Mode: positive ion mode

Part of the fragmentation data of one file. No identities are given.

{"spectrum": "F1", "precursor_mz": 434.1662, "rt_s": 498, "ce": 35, "peaks": [[184.0526, 8], [205.0859, 5], [223.0965, 100], [224.0998, 8], [230.0772, 10], [241.1071, 4], [245.1285, 5], [247.1288, 6], [252.0555, 6], [258.0759, 4], [258.1122, 6], [258.1852, 5], [259.0849, 6], [259.1155, 7], [274.0401, 6], [302.1137, 9], [303.0652, 74], [312.0701, 11], [344.0912, 5], [360.0846, 27], [378.0952, 11], [381.1180, 8], [390.0870, 5], [391.0358, 4], [391.0702, 4], [393.0149, 4], [399.1300, 16], [416.1540, 19], [416.2042, 4], [417.1406, 12], [417.1766, 12], [419.7245, 9], [420.2256, 4], [424.7172, 9], [425.2087, 30], [425.7104, 10]]}

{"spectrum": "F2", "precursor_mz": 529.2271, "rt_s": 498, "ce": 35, "peaks": [[265.1159, 74], [266.1193, 5], [287.1001, 100], [288.1036, 10], [351.0321, 5], [353.9562, 10], [424.2079, 3], [449.0174, 4], [449.1244, 14], [485.2258, 5], [511.2057, 5]]}

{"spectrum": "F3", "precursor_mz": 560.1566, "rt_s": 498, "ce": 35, "peaks": [[274.0398, 17], [296.0451, 7], [336.0401, 5], [390.0745, 12], [401.0323, 8], [402.0744, 9], [445.1291, 68], [446.1319, 9], [456.1579, 4], [458.1369, 23], [459.1400, 5], [463.1384, 3], [473.1840, 4], [499.1670, 3], [502.1032, 24], [503.1059, 5], [516.1663, 100], [517.1708, 23], [519.1060, 5], [543.1548, 9]]}

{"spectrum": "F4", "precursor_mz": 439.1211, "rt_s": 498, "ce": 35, "peaks": [[259.0754, 5], [263.0890, 100], [264.0926, 8], [341.0194, 10], [359.0301, 12], [379.0483, 3], [394.9938, 15], [420.9721, 3]]}

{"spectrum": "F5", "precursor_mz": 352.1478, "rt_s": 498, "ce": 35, "peaks": [[120.0824, 7], [128.0337, 100], [159.0793, 14], [166.0894, 24], [187.0645, 7], [187.0751, 18], [191.0631, 3], [219.1019, 9], [219.1155, 30], [236.0289, 6], [248.0986, 5], [248.1152, 13], [265.1051, 8], [265.1230, 16], [290.1352, 6], [290.1560, 11], [308.0443, 4], [308.0662, 8], [308.1264, 3], [316.1371, 3], [327.0871, 9], [327.1118, 16], [334.1225, 16], [335.1253, 10], [335.1512, 19]]}

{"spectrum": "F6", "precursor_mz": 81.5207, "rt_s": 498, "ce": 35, "peaks": [[56.9657, 42], [61.0083, 26], [70.0141, 100], [79.0181, 92]]}

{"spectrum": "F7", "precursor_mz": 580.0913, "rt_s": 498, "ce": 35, "peaks": [[374.8367, 8], [401.0325, 100], [402.0356, 8], [419.0431, 9], [443.8578, 3], [476.8830, 7], [477.8901, 5], [482.1232, 37], [483.1264, 6], [536.1565, 6], [561.8992, 3]]}

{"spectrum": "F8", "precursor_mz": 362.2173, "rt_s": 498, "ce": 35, "peaks": [[109.1023, 4], [119.0871, 36], [137.0983, 45], [144.1042, 7], [145.0519, 12], [147.0829, 10], [155.1094, 15], [165.0941, 100], [166.0974, 7], [183.0948, 24], [183.1053, 64], [201.1164, 8], [267.1116, 35], [267.1298, 56], [268.1329, 5], [285.1212, 41], [285.1413, 81], [286.1445, 7], [298.1486, 4], [305.1660, 6], [316.1274, 5], [316.1600, 3], [344.1285, 7], [344.1558, 10]]}

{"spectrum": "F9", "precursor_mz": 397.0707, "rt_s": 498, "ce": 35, "peaks": [[192.0262, 9], [192.0373, 15], [210.0357, 3], [210.0484, 7], [218.0176, 21], [221.0699, 5], [221.0836, 12], [236.0287, 3], [237.0322, 6], [254.0233, 14], [254.0402, 18], [293.0528, 3], [309.0777, 14], [309.1003, 14], [327.0870, 100], [328.0901, 12], [328.1150, 23], [340.0338, 7], [340.0600, 13], [345.0961, 9], [345.1235, 12], [353.0645, 32], [354.0676, 8], [354.0956, 14], [358.0431, 6], [358.0718, 11], [371.0741, 8], [371.1041, 33], [372.1074, 3], [379.0421, 6], [379.0734, 9]]}

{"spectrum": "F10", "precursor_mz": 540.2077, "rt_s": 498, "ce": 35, "peaks": [[196.1330, 23], [364.1752, 100], [365.1786, 12], [402.1004, 5]]}

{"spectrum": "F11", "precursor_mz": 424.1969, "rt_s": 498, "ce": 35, "peaks": [[248.1645, 100], [249.1097, 10], [249.1682, 10], [308.9928, 4], [380.0277, 15], [381.0207, 5]]}

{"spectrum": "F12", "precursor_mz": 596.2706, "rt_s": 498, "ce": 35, "peaks": [[199.1117, 4], [201.1273, 4], [258.1852, 100], [259.1886, 10], [434.2171, 4]]}

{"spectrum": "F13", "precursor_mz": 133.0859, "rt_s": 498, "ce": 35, "peaks": [[86.0965, 11], [89.0598, 100], [97.0283, 3], [105.0335, 6], [105.0699, 14], [113.9637, 4], [113.9863, 7], [115.0866, 4], [116.0706, 4]]}

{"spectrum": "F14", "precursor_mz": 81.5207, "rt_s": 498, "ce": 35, "peaks": [[56.9654, 19], [61.0080, 11], [70.0137, 45], [79.0169, 100]]}

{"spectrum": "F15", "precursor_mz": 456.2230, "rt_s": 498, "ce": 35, "peaks": [[155.1178, 9], [192.1052, 6], [252.0556, 5], [259.0753, 5], [265.1183, 4], [274.0398, 58], [275.0451, 10], [277.0481, 3], [280.1166, 9], [280.1541, 10], [280.1907, 100], [281.1003, 8], [281.1499, 5], [281.1941, 11], [286.1399, 16], [319.0372, 10], [322.1437, 11], [337.0532, 4], [341.1004, 5], [341.1235, 3], [344.1282, 10], [355.1334, 6], [397.0702, 4], [397.1146, 5], [412.0712, 25], [413.0755, 3], [432.9066, 7], [437.9441, 5], [438.1770, 4], [438.2115, 34], [438.9802, 23], [439.0336, 9], [439.0943, 4], [439.2142, 6], [440.1852, 14], [450.9180, 8]]}

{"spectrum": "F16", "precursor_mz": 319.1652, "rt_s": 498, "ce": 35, "peaks": [[130.0618, 18], [131.0650, 3], [144.1054, 5], [176.0655, 90], [177.0788, 7], [260.0829, 100]]}

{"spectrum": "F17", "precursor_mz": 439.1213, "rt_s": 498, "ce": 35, "peaks": [[263.0890, 100], [264.0925, 8], [341.0194, 5], [359.0300, 6], [394.9943, 7]]}

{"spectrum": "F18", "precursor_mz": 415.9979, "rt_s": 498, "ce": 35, "peaks": [[212.1029, 7], [239.0901, 4], [265.1184, 11], [274.0392, 12], [275.0478, 19], [293.0583, 11], [318.9775, 6], [319.0373, 17], [328.9497, 4], [336.0401, 100], [337.0452, 19], [399.1204, 3]]}

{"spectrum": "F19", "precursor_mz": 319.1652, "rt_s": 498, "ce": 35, "peaks": [[130.0680, 100], [176.0754, 93], [177.0788, 6], [260.1006, 93]]}

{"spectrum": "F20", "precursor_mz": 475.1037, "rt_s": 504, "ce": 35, "peaks": [[252.0555, 31], [271.0736, 5], [274.0398, 11], [278.0346, 10], [282.0399, 4], [299.1432, 6], [300.0512, 22], [300.1230, 13], [316.0865, 5], [325.0473, 8], [328.0867, 6], [332.0819, 34], [333.0838, 5], [342.0275, 6], [343.0574, 17], [348.0756, 4], [360.0766, 25], [361.0791, 4], [378.0865, 33], [385.1077, 7], [387.1239, 9], [388.0598, 10], [388.1310, 12], [396.0969, 8], [413.1020, 8], [415.0999, 4], [415.9968, 15], [417.0500, 4], [430.1652, 4], [431.1137, 100], [432.1188, 27], [432.1472, 5], [451.9798, 4], [457.0919, 20], [458.0996, 10], [470.9890, 4]]}

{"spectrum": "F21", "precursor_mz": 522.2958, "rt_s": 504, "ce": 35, "peaks": [[178.2301, 7], [185.1647, 56], [213.1597, 49], [229.1172, 12], [246.1449, 41], [328.1853, 28], [345.2119, 25], [353.0294, 6], [399.7259, 27], [400.2269, 16], [403.0594, 10], [406.7341, 7], [416.2186, 18], [416.7189, 10], [442.2717, 31], [442.7717, 15], [456.2707, 100], [456.7717, 36], [472.7613, 17], [501.3123, 26], [513.2911, 48], [513.7835, 60], [514.2840, 23]]}

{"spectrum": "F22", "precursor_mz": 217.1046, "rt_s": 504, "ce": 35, "peaks": [[69.0697, 6], [72.0806, 4], [79.0540, 6], [81.0334, 5], [84.0806, 9], [85.0282, 4], [97.0647, 12], [100.0755, 4], [115.0752, 4], [125.0598, 47], [126.0911, 5], [143.0702, 100], [144.0734, 4], [155.0702, 5], [161.0806, 10], [171.1168, 3], [172.1120, 49], [173.0807, 4], [174.1024, 10], [175.0752, 4], [176.0706, 9], [188.0704, 7], [188.1182, 6], [189.0910, 8], [189.1023, 7], [190.0861, 8], [194.0111, 11], [194.9960, 5], [198.1128, 17], [199.0283, 5], [199.0965, 8], [200.0708, 9], [200.0917, 11], [200.1281, 10], [210.0438, 5], [212.9844, 6]]}

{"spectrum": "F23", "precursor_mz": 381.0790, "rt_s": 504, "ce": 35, "peaks": [[181.0041, 5], [181.0141, 12], [199.0255, 100], [200.0290, 4], [206.0425, 12], [206.0550, 28], [217.0433, 6], [363.1236, 3]]}

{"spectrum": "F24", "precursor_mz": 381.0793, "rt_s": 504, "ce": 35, "peaks": [[181.0142, 13], [199.0255, 100], [200.0288, 4], [204.1066, 5], [205.0881, 16], [205.1257, 6], [205.1379, 14], [206.0428, 14], [206.0552, 36], [206.0858, 6], [217.0300, 15], [217.0435, 36], [221.0149, 7], [223.0100, 3], [223.0628, 5], [235.0546, 6], [239.0110, 4], [239.0263, 9], [240.0231, 4], [253.0172, 4], [253.1360, 4], [337.1158, 4], [363.0837, 10], [363.1239, 12], [364.0840, 6]]}

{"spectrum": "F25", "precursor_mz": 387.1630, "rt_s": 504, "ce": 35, "peaks": [[193.1221, 4], [196.1123, 4], [209.1153, 4], [211.0956, 19], [211.1305, 100], [212.1341, 6], [256.0928, 7], [274.1590, 6], [308.2377, 6], [325.0951, 4], [341.0206, 6], [341.1823, 13], [368.3404, 3], [369.1130, 6], [369.1532, 4], [369.1769, 20], [369.8548, 5], [369.9001, 4]]}

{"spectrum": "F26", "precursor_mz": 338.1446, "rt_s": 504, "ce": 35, "peaks": [[109.0661, 6], [127.0772, 100], [128.0806, 5], [285.1050, 4], [303.1165, 8]]}

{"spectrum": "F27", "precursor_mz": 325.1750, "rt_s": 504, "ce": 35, "peaks": [[150.0550, 14], [173.0922, 3], [189.1023, 4], [207.1129, 100], [208.1166, 8], [225.1234, 19], [299.0683, 5], [302.0311, 7], [307.1160, 3], [307.1655, 3], [308.0273, 21]]}

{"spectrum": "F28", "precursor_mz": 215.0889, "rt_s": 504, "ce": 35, "peaks": [[72.0808, 58], [100.0758, 13], [117.0851, 12], [136.0758, 18], [151.0733, 8], [152.0706, 7], [153.0782, 8], [154.0320, 10], [154.0737, 17], [155.1179, 9], [157.0835, 25], [168.0476, 7], [168.1019, 5], [169.1161, 6], [170.1177, 5], [174.0189, 7], [187.0754, 7], [187.0866, 6], [187.1115, 8], [188.0708, 7], [188.1072, 5], [188.1181, 5], [192.0304, 11], [196.0425, 16], [196.0968, 17], [196.1332, 41], [197.0445, 100], [197.0808, 13], [197.0925, 14], [197.1108, 51], [197.1287, 7], [198.0220, 25], [198.0578, 9], [198.0761, 5], [198.1127, 30], [201.0245, 6]]}

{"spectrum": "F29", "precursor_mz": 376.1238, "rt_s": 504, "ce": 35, "peaks": [[137.0618, 100], [138.0652, 5], [151.0778, 5], [200.0840, 5], [200.0960, 27], [207.0696, 8], [225.0811, 5], [249.0656, 4], [249.0821, 7], [261.0827, 6], [295.0899, 4], [323.0862, 32], [324.0896, 3], [341.0976, 4]]}

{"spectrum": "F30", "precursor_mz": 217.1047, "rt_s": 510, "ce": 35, "peaks": [[72.0820, 44], [84.0822, 15], [144.0842, 40], [159.9855, 18], [176.0054, 50], [176.9765, 100], [176.9914, 32], [177.9971, 76], [189.0603, 18], [189.0858, 18], [189.0965, 41], [189.1073, 30], [189.9989, 17], [190.0806, 17], [190.0915, 21], [193.9959, 24], [194.0168, 18], [194.9679, 41], [194.9791, 47], [194.9910, 52], [195.0025, 51], [195.9973, 15], [198.1065, 32], [198.1185, 31], [199.0335, 27], [199.0450, 16], [199.0656, 16], [199.0814, 24], [199.1016, 18], [199.9820, 20], [199.9936, 22], [200.0648, 20], [200.0764, 27], [200.1224, 19], [200.1337, 18], [201.0170, 21]]}

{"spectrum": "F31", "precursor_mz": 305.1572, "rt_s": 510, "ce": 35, "peaks": [[178.2288, 7], [219.0705, 9], [226.0378, 44], [226.0519, 45], [227.0220, 21], [227.0358, 22], [239.9921, 24], [240.0078, 20], [249.0349, 14], [249.0501, 4], [259.0680, 11], [259.0837, 9], [260.0698, 3], [260.0861, 4], [261.1201, 3], [261.1395, 18], [262.1466, 4], [263.0879, 100], [263.1060, 97], [279.1009, 3], [287.0889, 4], [287.1086, 4], [288.0779, 15], [288.0970, 12], [288.1136, 22], [288.1327, 3], [289.0849, 12]]}

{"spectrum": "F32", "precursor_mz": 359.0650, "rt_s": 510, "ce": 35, "peaks": [[165.0933, 3], [167.0371, 9], [172.9797, 9], [182.1316, 3], [183.0353, 6], [183.0457, 18], [183.0562, 7], [183.0664, 15], [183.1031, 4], [190.9901, 4], [223.0991, 9], [225.0349, 6], [225.0489, 11], [232.9879, 6], [233.0025, 12], [239.0137, 8], [239.0292, 14], [243.0445, 4], [243.0599, 9], [245.1342, 4], [257.0228, 9], [257.0400, 18], [300.0340, 37], [300.0560, 72], [301.1129, 11], [301.1345, 21], [317.0402, 52], [317.0641, 100], [318.0436, 5], [318.0676, 8], [341.0392, 14], [341.0650, 26]]}

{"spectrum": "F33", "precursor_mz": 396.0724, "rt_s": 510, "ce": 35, "peaks": [[219.9954, 100]]}

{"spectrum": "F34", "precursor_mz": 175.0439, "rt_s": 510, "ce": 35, "peaks": [[133.0348, 5], [146.0393, 100], [155.0453, 8]]}

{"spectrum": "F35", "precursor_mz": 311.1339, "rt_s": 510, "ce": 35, "peaks": [[209.0955, 3], [209.1084, 3], [265.1191, 100], [266.1223, 3]]}

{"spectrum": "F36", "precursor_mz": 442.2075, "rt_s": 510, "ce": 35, "peaks": [[248.1641, 5], [262.8881, 3], [265.1042, 7], [265.1411, 10], [266.0662, 6], [266.1042, 9], [266.1381, 19], [266.1747, 35], [267.0777, 4], [267.1208, 31], [267.1563, 11], [279.0436, 6], [315.1800, 9], [349.0850, 5], [362.1099, 15], [363.0629, 6], [398.1383, 21], [401.0334, 11], [415.0544, 6], [416.1490, 17], [423.1391, 5], [424.1463, 16], [424.1963, 69], [425.1011, 100], [425.1438, 5], [425.1995, 10], [426.1037, 14]]}

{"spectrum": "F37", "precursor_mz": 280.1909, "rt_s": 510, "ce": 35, "peaks": [[105.0335, 28], [120.0808, 12], [130.0498, 5], [147.0917, 6], [149.0232, 7], [162.0549, 7], [166.0863, 17], [170.0923, 6], [183.1491, 9], [192.0106, 11], [205.9897, 5], [206.1519, 100], [208.0054, 7], [210.1276, 6], [234.1122, 5], [234.9896, 6], [235.1077, 67], [236.0005, 23], [237.0079, 10], [237.0908, 6], [239.9620, 9], [250.1494, 5], [251.9109, 9], [251.9954, 8], [252.0508, 6], [255.1016, 7], [257.9713, 5], [258.0346, 6], [261.9796, 22], [262.0738, 11], [262.1071, 25], [262.1429, 13], [262.1798, 26], [263.0902, 9], [263.1040, 12], [263.1395, 6]]}

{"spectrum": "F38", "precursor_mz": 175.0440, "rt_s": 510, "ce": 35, "peaks": [[146.0447, 100]]}

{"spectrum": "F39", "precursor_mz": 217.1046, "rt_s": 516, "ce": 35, "peaks": [[84.0806, 8], [85.0284, 3], [125.0596, 3], [130.0860, 3], [142.0861, 4], [155.0702, 6], [171.1167, 6], [171.1495, 3], [172.0756, 5], [173.0805, 3], [174.1022, 8], [175.0753, 4], [175.0867, 4], [175.1438, 5], [176.0703, 5], [176.9716, 5], [182.0447, 7], [188.0711, 3], [188.1071, 4], [188.1180, 4], [189.0548, 3], [189.0910, 9], [189.1022, 6], [189.1273, 13], [190.0862, 8], [190.0970, 4], [194.9738, 14], [194.9955, 6], [198.1130, 13], [199.0274, 6], [199.0752, 7], [199.0868, 6], [199.1107, 9], [200.0709, 7], [200.0914, 5], [200.1280, 100]]}

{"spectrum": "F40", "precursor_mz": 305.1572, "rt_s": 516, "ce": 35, "peaks": [[97.1012, 11], [122.0269, 3], [125.0960, 15], [129.0546, 10], [143.1064, 17], [168.1018, 35], [186.1123, 12], [205.0971, 12], [219.0652, 42], [226.0448, 31], [227.1279, 27], [241.1333, 42], [242.1372, 16], [245.1023, 13], [257.0445, 21], [259.0747, 35], [260.0917, 15], [261.1305, 24], [275.0546, 13], [277.0859, 75], [278.0893, 9], [282.0058, 17], [282.0285, 12], [283.0134, 13], [286.1078, 25], [286.1434, 8], [287.0992, 12], [287.9950, 3], [288.0878, 13], [288.1235, 23], [300.0389, 9], [305.1571, 100]]}
